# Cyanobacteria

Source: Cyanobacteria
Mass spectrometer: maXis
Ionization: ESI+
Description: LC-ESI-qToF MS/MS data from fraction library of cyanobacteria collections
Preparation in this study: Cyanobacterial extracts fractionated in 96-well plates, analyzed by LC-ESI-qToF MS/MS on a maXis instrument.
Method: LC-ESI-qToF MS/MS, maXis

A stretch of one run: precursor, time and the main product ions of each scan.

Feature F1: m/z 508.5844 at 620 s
strong (>30%): 157.1056 173.0733 256.2707 288.9143 372.1682 443.3086 443.3437 467.3565 468.3830 469.3697

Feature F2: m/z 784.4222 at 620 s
strong (>30%): 716.4296 717.4282 718.4254
medium (5-30%): 226.9548 306.8960 646.8456 718.5211 719.4237 782.5265 782.5889

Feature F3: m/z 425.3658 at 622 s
strong (>30%): 425.3609
weak (<5%): 150.9540 207.1862 259.0410 310.8757 332.2037 385.2489 392.3390 412.7630 423.1694

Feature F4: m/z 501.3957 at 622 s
strong (>30%): 226.9522 501.3919
medium (5-30%): 141.0703 158.9636 252.8745 320.8644 362.9244 364.9252 466.3353 499.3624

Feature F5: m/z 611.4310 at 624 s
strong (>30%): 611.4252
medium (5-30%): 608.9468
weak (<5%): 158.9651 226.9485 255.1706 404.9106 472.9054 587.6404 608.7524 609.4372

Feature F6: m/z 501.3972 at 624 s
strong (>30%): 226.9512 501.3909
medium (5-30%): 158.9646 184.8915 362.9259 453.0286 454.3468 473.3357 482.4666 499.4101

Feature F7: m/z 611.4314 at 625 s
strong (>30%): 611.4236
medium (5-30%): 200.9526 519.9805 609.3807
weak (<5%): 141.0727 185.1328 243.9488 301.7167 608.9490 609.4866

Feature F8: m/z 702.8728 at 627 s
strong (>30%): 158.9610 226.9509 430.9131
medium (5-30%): 235.1313 270.2408 362.9270 492.3944 498.9052 566.8870 701.3717

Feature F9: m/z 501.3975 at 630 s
strong (>30%): 226.9524 501.3904
medium (5-30%): 184.8876 227.9557 362.9297
weak (<5%): 249.2136 276.1335 320.8595 337.1505 499.3612

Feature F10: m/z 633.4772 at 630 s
strong (>30%): 430.9152 633.4696
medium (5-30%): 158.9629 200.1058 226.9510 228.9568 294.9420 362.9265 431.9193 631.4526

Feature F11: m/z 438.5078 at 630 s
strong (>30%): 184.8889 226.9469 242.2823 299.3119 371.1575 397.3562 401.2531 435.2228 436.3809 436.4917

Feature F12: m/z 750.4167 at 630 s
strong (>30%): 709.3751 710.3807 711.3824 712.3878
medium (5-30%): 158.9625 226.9519 226.9859 746.8433 747.8461 748.4817
